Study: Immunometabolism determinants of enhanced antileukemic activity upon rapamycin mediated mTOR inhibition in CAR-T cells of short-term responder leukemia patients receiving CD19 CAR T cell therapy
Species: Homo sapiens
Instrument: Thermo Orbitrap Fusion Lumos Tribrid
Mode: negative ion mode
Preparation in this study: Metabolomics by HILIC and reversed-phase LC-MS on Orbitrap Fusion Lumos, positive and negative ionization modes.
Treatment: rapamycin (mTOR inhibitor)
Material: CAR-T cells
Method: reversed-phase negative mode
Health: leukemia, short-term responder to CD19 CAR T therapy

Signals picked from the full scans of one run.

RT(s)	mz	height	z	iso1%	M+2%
1015	478.830	3.2e5	-	-	-
1015	411.027	1.2e5	-	-	-
1016	262.912	4.0e5	-	-	-
1016	148.939	3.8e5	-	-	-
1016	410.843	3.3e5	-	-	-
1016	130.984	3.2e5	-	-	-
1016	374.897	2.4e5	-	-	-
1016	488.790	2.3e5	-	-	-
1016	196.922	2.2e5	-	-	-
1016	442.884	2.0e5	-	-	-
1016	294.953	1.7e5	-	-	-
1016	332.827	1.5e5	-	-	-
1016	193.927	1.4e5	-	-	-
1016	556.777	1.3e5	-	-	-
1016	226.966	4.6e5	-	-	-
1016	104.929	3.8e5	-	-	-
1016	308.905	3.4e5	-	-	-
1016	390.842	3.4e5	-	-	-
1016	490.786	2.7e5	-	-	-
1016	392.838	2.4e5	-	-	-
1016	130.940	1.9e5	-	-	-
1016	558.773	1.6e5	-	-	-
1016	150.916	1.6e5	-	-	-
1016	330.831	1.4e5	-	-	-
1016	624.764	1.2e5	-	-	-
1017	136.895	2.1e5	-	-	-
1017	454.840	1.6e5	-	-	-
1017	412.192	1.5e5	-	-	-
1017	162.982	9.8e4	-	-	-
1018	288.937	4.9e5	-	-	-
1018	458.862	4.0e5	-	-	-
1018	470.817	2.7e5	-	-	-
1018	177.903	2.0e5	-	-	-
1018	472.813	1.7e5	-	-	-
1018	606.793	1.3e5	-	-	-
1018	338.859	1.2e5	-	-	-
1019	146.961	5.9e5	-	-	-
1019	324.882	5.2e5	-	-	-
1019	538.805	2.5e5	-	-	-
1019	540.801	2.1e5	-	-	-
1019	520.832	2.0e5	-	-	-
1019	460.858	1.5e5	-	-	-
1019	337.862	1.4e5	-	-	-
1019	331.176	1.2e5	-	-	-
1019	588.820	1.1e5	-	-	-
1019	555.029	1.0e5	-	-	-
1019	452.845	1.8e5	-	-	-
1019	526.849	1.7e5	-	-	-
1019	389.182	1.4e5	-	-	-
1019	287.114	1.3e5	-	-	-
1019	299.150	1.2e5	-	-	-
1020	392.870	2.7e5	-	-	-
1020	164.927	1.9e5	-	-	-
1020	319.890	1.5e5	-	-	-
1020	227.054	1.0e5	-	-	-
1020	372.901	2.6e5	-	-	-
1020	178.949	1.8e5	-	-	-
1020	440.889	1.6e5	-	-	-
1020	160.936	1.5e5	-	-	-
1020	275.150	1.3e5	-	-	-
1020	113.989	1.0e5	-	-	-
1021	310.931	3.8e5	-	-	-
1021	145.942	2.4e5	-	-	-
1021	407.192	1.2e5	-	-	-
1021	246.886	1.2e5	-	-	-
1021	661.030	1.2e5	-	-	-
1021	357.192	1.0e5	-	-	-
1021	452.411	1.8e5	-	-	-
1022	189.932	4.7e5	-	-	-
1022	852.575	3.4e5	-	-	-
1022	257.919	1.4e5	-	-	-
1022	866.555	1.3e5	-	-	-
1022	461.240	1.0e5	-	-	-
1022	412.987	8.6e4	-	-	-
1023	362.875	3.5e5	-	-	-
1023	378.918	2.3e5	-	-	-
1023	331.140	1.3e5	-	-	-
1023	550.996	1.2e5	-	-	-
1023	521.025	9.6e4	-	-	-
1023	118.927	1.9e5	-	-	-
1024	827.564	1.9e5	-	-	-
1024	431.229	1.5e5	-	-	-
1024	629.025	1.3e5	-	-	-
1024	850.561	1.2e5	-	-	-
1024	243.124	1.1e5	-	-	-
1024	229.108	1.0e5	-	-	-
1024	854.590	3.6e5	1	46	-
1024	828.574	1.9e5	1	48	-
1024	231.087	1.2e5	-	-	-
1024	549.038	1.0e5	-	-	-
1024	361.151	8.6e4	-	-	-
1025	830.591	7.0e5	1	47	18
1025	818.555	4.1e5	1	44	-
1025	745.552	2.6e5	1	57	-
1025	802.560	2.3e5	-	-	-
1025	776.548	2.2e5	-	-	-
1025	375.202	1.1e5	-	-	-
1025	463.040	9.8e4	-	-	-
1025	464.879	9.8e4	-	-	-
1025	489.037	9.2e4	-	-	-
1025	505.265	8.8e4	-	-	-
1025	301.129	8.6e4	-	-	-
1025	842.555	5.4e5	1	48	29
1025	747.566	5.2e5	1	46	-
1025	118.927	1.8e5	-	-	-
1025	868.570	1.5e5	-	-	-
1025	719.535	1.2e5	-	-	-
1025	217.108	1.1e5	-	-	-
1025	154.993	9.3e4	-	-	-
1025	518.990	8.9e4	-	-	-
1026	826.560	3.9e5	-	-	-
1026	187.942	3.2e5	-	-	-
1026	853.579	1.7e5	-	-	-
1026	347.171	1.2e5	-	-	-
1026	473.281	1.1e5	-	-	-
1026	187.061	1.0e5	-	-	-
1026	127.040	1.0e5	-	-	-
1026	257.139	9.6e4	-	-	-
1026	273.098	9.4e4	-	-	-
1026	446.906	9.3e4	-	-	-
1026	593.044	9.2e4	-	-	-
1026	639.029	9.1e4	-	-	-
1026	278.988	8.5e4	-	-	-
1026	186.999	8.4e4	-	-	-
1027	299.919	2.3e5	-	-	-
1027	194.906	1.6e5	-	-	-
1027	313.165	1.3e5	-	-	-
1027	777.550	1.2e5	-	-	-
1027	243.087	1.1e5	-	-	-
1027	803.564	1.1e5	-	-	-
1027	212.998	8.3e4	-	-	-
1028	477.038	9.1e4	-	-	-
1028	142.993	8.4e4	-	-	-
1028	166.051	2.5e5	-	-	-
1028	203.937	1.3e5	-	-	-
1028	379.156	1.1e5	-	-	-
1028	221.004	8.1e4	-	-	-
1028	566.347	7.6e4	-	-	-
1029	232.932	1.4e5	-	-	-
1029	435.958	1.2e5	-	-	-
1029	585.019	1.1e5	-	-	-
1029	175.061	1.0e5	-	-	-
1029	242.176	1.0e5	-	-	-
1029	384.935	8.6e4	-	-	-
1031	316.948	1.7e5	-	-	-
1031	367.906	1.2e5	-	-	-
1031	328.985	8.2e4	-	-	-
1032	248.080	2.0e5	-	-	-
1032	559.041	1.0e5	-	-	-
1032	609.039	9.1e4	-	-	-
1032	241.072	8.7e4	-	-	-
1032	233.004	8.1e4	-	-	-
1032	605.026	7.5e4	-	-	-
1033	589.032	8.6e4	-	-	-
1033	426.983	8.2e4	-	-	-
1033	550.996	8.1e4	-	-	-
1033	269.004	8.0e4	-	-	-
1033	528.993	8.0e4	-	-	-
1033	361.150	7.5e4	-	-	-
1033	159.007	8.2e4	-	-	-
1033	357.016	8.0e4	-	-	-
1034	142.897	1.2e5	-	-	-
1034	607.022	9.7e4	-	-	-
1034	559.003	8.2e4	-	-	-
1034	627.029	8.0e4	-	-	-
1034	132.868	4.2e5	-	-	-
1035	255.087	7.9e4	-	-	-
1036	309.174	1.2e5	-	-	-
1036	540.331	8.6e4	-	-	-
1036	505.032	7.6e4	-	-	-
1039	136.863	1.3e5	-	-	-
1039	213.880	7.7e4	-	-	-
1043	204.957	1.2e5	-	-	-
1043	394.891	1.2e5	-	-	-
1047	230.956	3.0e5	-	-	-
1048	342.983	8.4e4	-	-	-
1049	315.833	8.0e4	-	-	-
1049	167.837	8.0e4	-	-	-
1050	170.833	3.0e5	-	-	-
1050	134.865	2.9e5	-	-	-
1050	326.903	1.3e5	-	-	-
1050	169.834	8.0e4	-	-	-
1051	168.836	2.0e5	-	-	-
1052	325.862	9.9e4	-	-	-
1053	172.831	1.7e5	-	-	-
1053	172.868	1.3e5	-	-	-
1054	320.887	1.3e5	-	-	-
1054	152.979	8.7e4	-	-	-
1055	256.955	2.4e5	-	-	-
1055	338.859	8.9e4	-	-	-
1055	257.913	2.3e5	-	-	-
1055	375.878	9.0e4	-	-	-
1055	289.886	7.5e4	-	-	-
1056	154.974	2.6e5	-	-	-
1056	371.901	1.4e5	-	-	-
1056	309.857	9.5e4	-	-	-
1057	335.891	1.2e5	-	-	-
1058	258.916	1.8e5	-	-	-
1058	231.871	1.5e5	-	-	-
1061	128.878	9.2e4	-	-	-
